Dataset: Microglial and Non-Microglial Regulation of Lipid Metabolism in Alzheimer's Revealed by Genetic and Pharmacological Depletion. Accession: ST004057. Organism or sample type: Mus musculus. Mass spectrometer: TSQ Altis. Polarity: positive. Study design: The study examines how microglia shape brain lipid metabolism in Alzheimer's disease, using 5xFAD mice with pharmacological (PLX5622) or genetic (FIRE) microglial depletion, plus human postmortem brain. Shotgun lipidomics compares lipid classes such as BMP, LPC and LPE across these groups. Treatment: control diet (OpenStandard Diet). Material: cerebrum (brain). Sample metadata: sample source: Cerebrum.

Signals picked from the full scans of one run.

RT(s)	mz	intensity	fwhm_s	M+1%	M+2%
4	883.8	2.0e5	8	-	-
6	691.6	3.9e5	5	-	-
6	967.1	2.2e5	30	-	-
6	951.0	2.0e5	3	-	-
6	649.2	3.7e5	20	-	-
6	612.2	2.3e5	9	-	-
6	639.9	2.0e5	6	-	-
6	859.0	1.8e5	8	-	-
7	904.6	2.6e5	41	-	-
8	677.7	3.0e5	11	-	-
8	666.7	2.9e5	13	-	-
8	857.4	2.5e5	9	-	-
8	978.7	2.1e5	18	-	-
8	650.6	2.1e5	6	-	-
8	883.0	1.8e5	6	-	-
8	609.9	1.8e5	14	-	-
9	985.0	2.3e5	9	-	-
9	925.0	2.1e5	5	-	-
10	652.8	2.5e5	5	-	-
10	902.0	2.2e5	6	-	-
10	934.9	2.2e5	7	-	-
10	987.2	1.8e5	18	-	-
11	880.7	2.8e5	10	-	-
11	846.3	2.7e5	6	-	-
11	904.1	2.4e5	6	80	-
11	988.1	1.9e5	6	-	-
11	943.1	1.8e5	6	-	-
12	924.7	2.5e5	55	-	-
12	985.7	2.3e5	19	-	-
12	879.1	2.2e5	7	-	-
12	908.3	2.1e5	11	-	-
13	651.0	2.2e5	7	-	-
13	983.3	2.0e5	6	-	-
13	626.4	2.0e5	14	-	-
14	657.8	2.5e5	9	-	-
14	873.3	2.4e5	14	-	-
14	970.5	2.3e5	20	-	-
14	956.9	2.1e5	16	-	-
14	621.9	2.0e5	9	-	-
14	748.8	6.3e5	9	-	-
14	899.1	2.9e5	8	-	-
14	864.2	2.3e5	4	-	-
14	927.9	2.2e5	6	-	-
14	936.3	2.2e5	19	-	-
14	994.6	2.1e5	18	-	-
14	610.6	2.0e5	10	-	-
14	980.8	1.7e5	9	-	-
14	906.2	1.4e5	6	-	-
14	635.9	1.1e5	7	-	-
15	989.5	2.1e5	9	94	-
15	606.5	1.9e5	31	-	-
15	644.7	1.7e5	14	-	-
15	616.7	1.5e5	9	-	-
16	824.4	5.1e5	14	-	-
16	662.8	2.6e5	25	-	-
16	991.7	2.3e5	23	-	-
16	868.8	2.3e5	11	-	-
16	946.9	2.1e5	13	-	-
16	949.7	1.7e5	7	-	-
17	823.1	4.7e5	9	-	-
17	703.5	3.2e5	55	-	-
17	877.8	2.7e5	6	-	-
17	604.0	2.3e5	6	-	-
17	907.9	2.2e5	15	-	-
17	990.9	2.0e5	24	-	-
18	613.5	3.8e5	32	-	-
18	716.2	3.4e5	10	-	-
18	621.0	3.2e5	10	-	-
18	862.1	2.7e5	20	-	-
18	865.9	2.5e5	21	-	-
18	926.1	2.3e5	18	-	-
18	929.4	2.6e5	12	-	-
18	641.6	2.1e5	8	-	-
18	950.8	2.1e5	22	-	-
18	939.4	2.1e5	12	-	-
19	874.5	2.9e5	51	-	-
19	937.9	2.4e5	11	-	-
19	942.8	2.2e5	9	-	-
19	928.4	2.0e5	11	-	-
20	897.1	3.7e5	6	-	-
20	902.4	2.8e5	8	-	-
20	879.9	2.3e5	13	87	-
20	869.3	2.2e5	3	-	-
20	656.0	2.0e5	5	-	-
20	655.0	1.9e5	10	-	-
20	983.1	1.9e5	8	-	-
20	630.0	1.3e5	8	-	-
21	895.8	3.1e5	16	-	-
21	934.4	2.4e5	25	-	-
21	616.0	2.4e5	13	-	-
21	962.7	2.2e5	17	-	-
21	610.8	1.8e5	6	-	-
21	611.7	1.7e5	5	-	-
21	618.1	1.2e5	8	-	-
22	745.6	5.5e5	18	-	-
22	652.6	2.5e5	14	-	-
22	976.8	2.4e5	9	-	-
22	969.8	2.3e5	17	-	-
22	945.1	2.0e5	22	-	-
22	618.8	2.0e5	7	-	-
